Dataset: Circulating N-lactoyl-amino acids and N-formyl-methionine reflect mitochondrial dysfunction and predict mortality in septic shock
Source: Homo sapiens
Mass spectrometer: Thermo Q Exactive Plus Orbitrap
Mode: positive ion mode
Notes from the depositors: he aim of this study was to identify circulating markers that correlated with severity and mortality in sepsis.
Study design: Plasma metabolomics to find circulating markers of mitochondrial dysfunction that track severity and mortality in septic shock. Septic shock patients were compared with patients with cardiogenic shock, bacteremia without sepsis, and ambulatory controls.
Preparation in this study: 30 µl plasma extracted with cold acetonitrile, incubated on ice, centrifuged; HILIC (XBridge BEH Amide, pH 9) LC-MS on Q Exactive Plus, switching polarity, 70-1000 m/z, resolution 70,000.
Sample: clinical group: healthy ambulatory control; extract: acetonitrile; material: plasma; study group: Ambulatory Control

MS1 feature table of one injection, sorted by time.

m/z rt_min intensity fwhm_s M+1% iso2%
82.052 6.98 5.5e4 46 - -
330.098 6.98 5.3e4 20 - -
359.203 7.00 1.1e5 7 - -
169.058 7.02 3.2e5 28 - -
359.124 7.02 2.0e5 67 - -
157.074 7.02 1.8e5 34 - -
430.162 7.02 1.3e5 64 - -
281.048 7.02 9.3e4 64 - -
320.035 7.02 7.5e4 15 - -
316.069 7.02 5.7e4 11 - -
336.008 7.02 5.6e4 15 - -
261.077 7.02 5.4e4 21 - -
332.193 7.02 5.4e4 5 - -
347.122 7.02 5.2e4 10 - -
288.088 7.02 5.1e4 70 - -
353.141 7.02 4.7e4 10 - -
109.076 7.02 3.2e4 31 - -
247.140 7.04 1.3e5 7 - -
156.070 7.04 1.2e5 29 - -
234.918 7.04 1.0e5 64 - -
219.134 7.04 9.9e4 7 - -
95.060 7.04 9.5e4 59 - -
314.182 7.04 7.5e4 8 - -
199.069 7.04 5.4e4 38 - -
255.134 7.04 5.4e4 6 - -
156.086 7.04 4.9e4 28 - -
198.085 7.04 4.1e4 25 - -
274.910 7.04 3.6e4 49 - -
305.045 7.04 3.0e4 64 - -
309.166 7.06 9.6e5 9 14 -
171.096 7.06 1.7e5 37 - -
185.032 7.06 1.3e5 28 - -
297.175 7.06 1.2e5 11 - -
291.155 7.06 1.2e5 11 - -
155.043 7.06 8.3e4 55 - -
386.124 7.06 6.3e4 68 - -
93.045 7.06 6.0e4 31 - -
108.056 7.06 5.9e4 76 - -
151.048 7.06 3.2e4 27 - -
528.198 7.06 3.0e4 42 - -
263.013 7.09 5.0e5 22 6 9
278.987 7.09 3.7e5 14 - -
178.059 7.09 3.5e5 27 7 -
158.081 7.09 9.4e4 34 - -
375.098 7.09 8.8e4 62 - -
142.027 7.09 5.4e4 59 - -
304.162 7.09 4.7e4 11 - -
280.984 7.09 4.3e4 14 - -
572.236 7.09 4.0e4 26 - -
393.119 7.09 3.5e4 11 - -
261.088 7.09 3.4e4 26 - -
168.946 7.11 1.3e5 65 - -
284.995 7.11 1.2e5 37 - -
306.977 7.11 7.0e4 20 - -
322.077 7.11 6.7e4 5 - -
799.601 7.11 6.0e4 8 - -
501.199 7.11 5.4e4 45 - -
795.405 7.11 5.2e4 5 - -
795.605 7.11 4.7e4 6 - -
795.204 7.11 4.6e4 8 - -
800.000 7.11 4.1e4 8 - -
994.004 7.11 4.0e4 5 - -
799.801 7.11 3.9e4 9 - -
196.010 7.13 3.3e4 22 - -
402.098 7.15 3.4e4 62 - -
233.150 7.17 2.3e5 5 - -
204.134 7.17 1.8e5 10 - -
225.123 7.17 1.8e5 8 - -
226.116 7.17 1.5e5 13 - -
194.033 7.17 9.2e4 27 - -
242.090 7.17 8.7e4 10 - -
164.921 7.21 7.9e4 61 - -
302.135 7.23 6.4e4 13 - -
258.980 7.23 5.3e4 66 - -
494.967 7.23 4.2e4 49 - -
297.022 7.23 4.1e4 59 - -
317.693 7.23 3.6e4 13 - -
196.118 7.23 2.9e4 10 - -
370.074 7.25 5.4e4 13 - -
298.138 7.25 3.6e4 24 - -
290.171 7.30 9.6e4 6 - -
318.177 7.30 9.1e4 8 - -
222.029 7.30 4.8e4 17 - -
226.988 7.30 4.1e4 64 - -
250.949 7.30 3.5e4 64 - -
541.779 7.32 2.2e5 13 62 -
206.055 7.32 2.1e5 17 - -
262.051 7.32 1.2e5 18 - -
232.141 7.32 1.1e5 9 - -
142.939 7.32 5.8e4 65 - -
354.194 7.32 5.6e4 13 68 -
472.986 7.34 6.8e4 60 - -
451.004 7.34 6.2e4 70 - -
427.095 7.34 5.6e4 21 - -
457.021 7.34 4.9e4 69 - -
446.135 7.34 4.8e4 61 - -
250.892 7.34 4.4e4 65 - -
304.162 7.36 6.7e5 6 12 -
538.786 7.36 3.6e5 12 59 -
279.155 7.36 5.8e4 13 - -
263.160 7.36 4.1e4 12 - -
288.167 7.38 4.2e4 12 - -
272.172 7.40 1.6e5 12 12 -
290.146 7.40 3.6e4 12 - -
369.224 7.45 5.3e4 8 - -
184.108 7.45 4.1e4 21 - -
276.156 7.47 2.0e5 10 13 -
184.920 7.47 5.6e4 64 - -
254.975 7.47 3.7e4 58 - -
398.192 7.49 7.1e4 12 61 -
262.140 7.49 3.0e4 12 - -
203.139 7.51 4.7e4 12 - -
689.211 7.53 8.6e4 6 - -
684.256 7.53 5.5e4 6 - -
178.009 7.53 3.6e4 60 - -
204.148 7.55 1.6e5 13 - -
188.116 7.55 1.1e5 6 - -
203.141 7.55 9.4e4 12 - -
375.224 7.55 7.8e4 6 - -
203.158 7.55 5.9e4 13 - -
244.166 7.55 3.8e4 14 - -
172.108 7.55 3.5e4 10 - -
246.933 7.55 3.3e4 59 - -
686.184 7.60 4.9e4 10 - -
158.129 7.62 5.1e4 14 - -
686.017 7.64 3.6e4 10 66 -
104.071 7.66 3.3e5 94 - -
399.145 7.66 1.9e5 22 16 -
186.912 7.66 1.4e5 64 - -
144.928 7.68 3.6e5 66 - -
236.998 7.68 1.5e5 66 - -
242.642 7.68 5.6e4 6 - -
226.904 7.68 5.5e4 55 - -
202.886 7.68 4.7e4 54 - -
154.061 7.68 3.7e4 13 - -
204.923 7.68 3.0e4 55 - -
132.077 7.73 4.8e4 14 - -
361.020 7.75 4.6e4 65 - -
164.930 7.79 5.4e5 55 - -
262.907 7.79 1.6e5 39 - -
180.904 7.79 1.6e5 50 - -
239.001 7.79 1.0e5 61 - -
284.889 7.79 6.3e4 37 - -
340.884 7.79 4.3e4 31 - -
278.881 7.79 4.1e4 52 - -
279.686 7.79 3.3e4 17 - -
146.926 7.79 3.1e4 68 - -
188.139 7.81 2.7e5 10 - -
132.102 7.86 1.9e5 8 - -
86.096 7.86 8.8e4 167 - -
119.082 7.86 5.4e4 31 - -
132.077 7.86 5.1e4 10 - -
221.150 7.88 3.4e4 9 - -
156.072 7.88 3.2e4 6 - -
142.948 7.90 8.1e5 47 - -
242.161 7.90 5.8e4 13 - -
300.892 7.90 5.4e4 24 - -
289.151 7.90 4.4e4 12 - -
252.972 7.90 3.4e4 80 - -
233.161 7.90 3.0e4 10 - -
214.032 7.92 8.7e4 70 - -
204.134 7.94 4.2e5 9 9 -
172.108 7.94 3.0e4 10 - -
293.171 7.94 2.9e4 8 - -
260.172 7.96 5.6e5 10 11 -
144.113 7.96 2.6e5 10 - -
242.907 7.96 7.2e4 42 - -
487.950 7.96 5.6e4 35 - -
160.901 7.96 4.9e4 58 - -
471.977 7.96 3.3e4 63 - -
124.938 7.96 3.1e4 56 - -
368.994 7.96 3.1e4 8 - -
126.103 7.96 2.9e4 19 - -
88.076 7.98 4.9e5 76 - -
190.132 7.98 2.0e5 10 - -
220.925 7.98 1.8e5 35 - -
174.124 7.98 1.5e5 9 - -
389.973 7.98 1.4e5 42 - -
211.117 7.98 8.7e4 10 - -
78.956 7.98 5.1e4 72 - -
236.899 7.98 4.1e4 26 - -
509.932 7.98 3.2e4 24 - -
183.975 7.98 3.0e4 39 - -
224.139 7.98 2.9e4 11 - -
75.055 8.00 5.2e5 76 - -
115.087 8.00 4.0e5 5 - -
70.065 8.00 3.7e5 5 - -
405.947 8.00 4.6e4 37 - -
233.098 8.00 3.3e4 9 - -
89.107 8.00 3.1e4 38 - -
205.155 8.03 5.5e5 15 - -
118.123 8.03 3.1e5 102 - -
114.066 8.03 2.4e5 79 - -
520.121 8.03 9.0e4 10 - -
141.114 8.03 5.0e4 11 - -
325.047 8.03 4.1e4 7 - -
172.153 8.03 3.4e4 40 - -
437.016 8.03 3.2e4 13 - -
219.083 8.05 4.7e5 11 7 -
175.198 8.05 2.1e5 12 - -
145.108 8.05 1.6e5 11 - -
295.078 8.05 1.3e5 14 - -
235.057 8.05 9.8e4 14 - -
253.096 8.05 8.7e4 16 - -
128.101 8.05 8.5e4 10 - -
542.102 8.05 7.7e4 10 22 -
175.088 8.05 5.9e4 25 - -
241.065 8.05 5.5e4 6 - -
132.077 8.05 4.8e4 9 - -
148.108 8.05 4.7e4 4 - -
333.034 8.05 4.1e4 16 - -
259.075 8.05 4.0e4 6 - -
513.150 8.05 3.8e4 5 - -
489.191 8.05 3.2e4 10 - -
140.082 8.05 3.1e4 55 - -
158.092 8.07 7.0e5 7 7 -
177.061 8.07 7.9e4 25 - -
129.113 8.07 6.6e4 15 - -
564.084 8.07 4.2e4 10 - -
297.020 8.07 3.0e4 6 - -
175.125 8.09 6.3e5 21 - -
175.129 8.09 3.5e5 17 - -
371.212 8.09 9.8e4 11 - -
179.090 8.09 7.9e4 14 - -
73.063 8.09 7.3e4 18 - -
206.158 8.09 5.9e4 18 - -
393.194 8.09 4.8e4 6 - -
169.095 8.11 8.5e5 4 - -
246.181 8.11 5.5e5 7 15 -
213.075 8.11 2.0e5 15 - -
87.079 8.11 5.7e4 16 - -
491.169 8.11 3.3e4 9 - -
123.594 8.11 3.2e4 11 - -
275.038 8.11 3.1e4 23 - -
158.092 8.13 7.0e5 13 7 -
88.076 8.13 4.8e5 7 - -
349.230 8.13 3.1e5 11 16 -
112.087 8.13 2.6e5 15 - -
114.066 8.13 2.0e5 6 - -
157.108 8.13 1.3e5 20 - -
161.120 8.13 1.1e5 12 - -
114.103 8.13 9.3e4 17 - -
146.093 8.13 7.2e4 12 - -
247.043 8.13 3.9e4 21 - -
150.027 8.13 3.2e4 40 - -
387.170 8.13 3.2e4 10 - -
102.091 8.15 6.5e5 9 - -
75.055 8.15 5.2e5 10 - -
70.065 8.15 5.0e5 11 7 -
98.096 8.15 3.5e5 5 - -
100.076 8.15 2.4e5 37 - -
252.134 8.15 1.9e5 11 - -
147.106 8.15 1.3e5 10 - -
117.102 8.15 9.4e4 23 - -
173.861 8.15 8.9e4 10 - -
176.391 8.15 8.7e4 11 - -
365.188 8.15 8.3e4 10 - -
98.060 8.15 8.3e4 39 - -
173.103 8.15 5.2e4 17 - -
131.129 8.15 5.1e4 21 - -
375.138 8.15 5.0e4 12 - -
345.049 8.15 4.3e4 11 - -
142.061 8.15 4.0e4 467 - -
142.123 8.15 3.7e4 40 - -
125.082 8.15 3.1e4 21 - -
174.077 8.15 2.9e4 10 - -
191.139 8.17 5.1e5 13 8 -
117.074 8.17 2.2e5 12 - -
130.081 8.17 1.0e5 9 - -
85.076 8.17 7.7e4 22 - -
143.118 8.17 7.3e4 21 - -
199.084 8.17 6.2e4 6 - -
154.061 8.17 5.4e4 144 - -
439.203 8.17 5.0e4 15 - -
132.076 8.17 4.8e4 6 - -
142.086 8.17 4.8e4 23 - -
111.092 8.17 4.6e4 41 - -
499.132 8.17 4.6e4 17 - -
527.251 8.17 4.5e4 11 - -
82.065 8.17 4.1e4 15 - -
430.994 8.17 3.4e4 17 - -
399.156 8.17 3.1e4 15 - -
758.178 8.17 3.1e4 16 - -
135.102 8.17 3.0e4 7 - -
114.091 8.19 5.0e5 239 - -
99.092 8.19 4.2e5 7 7 -
183.110 8.19 3.1e5 10 - -
116.107 8.19 1.9e5 13 - -
175.132 8.19 1.7e5 22 - -
175.104 8.19 1.4e5 15 - -
205.092 8.19 1.1e5 11 - -
327.009 8.19 1.0e5 26 - -
273.080 8.19 9.3e4 22 - -
101.107 8.19 8.0e4 17 - -
99.067 8.19 7.8e4 347 - -
98.071 8.19 7.8e4 326 - -
337.182 8.19 7.4e4 11 - -
558.060 8.19 4.9e4 17 - -
281.087 8.19 4.7e4 6 - -
116.082 8.19 4.3e4 190 - -
463.161 8.19 4.1e4 21 - -
267.072 8.19 3.6e4 20 - -
279.102 8.19 3.6e4 18 - -
152.101 8.19 3.5e4 52 - -
134.094 8.19 3.5e4 36 - -
373.179 8.19 3.4e4 11 - -
128.082 8.19 3.4e4 74 - -
172.133 8.19 2.9e4 107 - -
88.076 8.21 5.3e5 15 - -
98.096 8.21 4.1e5 9 9 7
80.049 8.21 3.7e5 16 - -
289.053 8.21 2.7e5 20 9 -
359.164 8.21 2.3e5 13 13 -
185.069 8.21 2.2e5 16 - -
492.114 8.21 2.2e5 27 18 -
175.197 8.21 2.1e5 9 - -
311.035 8.21 2.0e5 18 - -
162.125 8.21 1.8e5 12 - -
207.051 8.21 1.8e5 17 - -
113.107 8.21 1.5e5 13 - -
293.218 8.21 1.4e5 12 - -
74.024 8.21 1.1e5 18 - -
477.150 8.21 8.8e4 17 - -
175.096 8.21 8.4e4 20 - -
479.122 8.21 7.9e4 12 - -
176.389 8.21 6.4e4 17 - -
173.863 8.21 6.2e4 21 - -
303.069 8.21 5.8e4 13 - -
315.200 8.21 5.4e4 13 - -
239.106 8.21 5.2e4 32 - -
351.198 8.21 5.2e4 7 - -
485.144 8.21 4.8e4 21 - -
172.152 8.21 3.8e4 10 - -
225.207 8.21 3.7e4 122 - -
660.201 8.21 3.4e4 12 - -
129.102 8.23 6.0e5 18 - -
114.066 8.23 2.5e5 6 - -
144.102 8.23 2.1e5 17 - -
514.097 8.23 2.1e5 29 - -
144.982 8.23 1.9e5 295 - -
179.128 8.23 1.6e5 11 - -
357.249 8.23 1.1e5 11 - -
638.220 8.23 7.7e4 15 - -
112.076 8.23 7.0e4 23 - -
457.141 8.23 6.0e4 6 - -
103.095 8.23 5.2e4 18 - -
195.121 8.23 4.9e4 43 - -
389.013 8.23 3.8e4 18 - -
435.159 8.23 3.7e4 10 - -
537.081 8.23 3.6e4 11 - -
131.084 8.23 3.6e4 14 - -
425.015 8.23 3.5e4 10 - -
305.027 8.23 3.2e4 17 - -
530.070 8.23 3.2e4 17 - -
333.017 8.23 3.1e4 30 - -
260.197 8.25 9.1e4 10 - -
190.157 8.25 5.8e4 9 - -
409.012 8.25 4.5e4 21 - -
126.091 8.25 3.3e4 25 - -
85.065 8.27 7.2e4 22 - -
102.091 8.29 8.4e5 6 - -
128.071 8.29 4.1e5 26 - -
255.145 8.29 8.6e4 7 - -
87.046 8.29 4.0e4 64 - -
115.087 8.31 9.7e5 20 6 -
175.042 8.31 1.3e5 14 - -
231.069 8.31 1.0e5 25 - -
175.198 8.31 8.4e4 15 - -
387.030 8.31 6.2e4 15 - -
367.031 8.31 5.0e4 20 - -
612.073 8.31 4.0e4 21 - -
634.055 8.31 3.9e4 26 - -
147.054 8.31 3.6e4 24 - -
147.173 8.31 3.1e4 16 - -
75.055 8.33 4.8e5 5 - -
110.071 8.33 4.7e5 17 - -
536.078 8.33 9.6e4 29 - -
155.079 8.33 9.5e4 33 - -
146.980 8.33 8.6e4 277 - -
146.081 8.33 5.1e4 498 - -
515.100 8.33 4.6e4 27 - -
147.052 8.33 4.2e4 21 - -
297.041 8.33 4.0e4 23 - -
446.997 8.33 3.4e4 18 - -
279.203 8.33 2.9e4 14 - -
590.092 8.35 4.7e4 26 - -
87.092 8.35 3.8e4 21 - -
114.066 8.48 2.2e5 184 - -
163.108 8.48 5.5e4 34 - -
115.087 8.50 9.2e5 25 - -
309.165 8.50 5.3e4 29 - -
133.092 8.50 3.4e4 25 - -
142.948 8.52 6.3e5 14 - -
175.043 8.52 3.3e4 11 - -
110.071 8.54 5.1e5 117 - -
124.087 8.54 1.3e5 166 - -
124.039 8.54 4.1e4 124 - -
169.058 8.54 3.6e4 23 - -
197.126 8.54 3.0e4 10 - -
130.123 8.56 5.6e4 11 - -
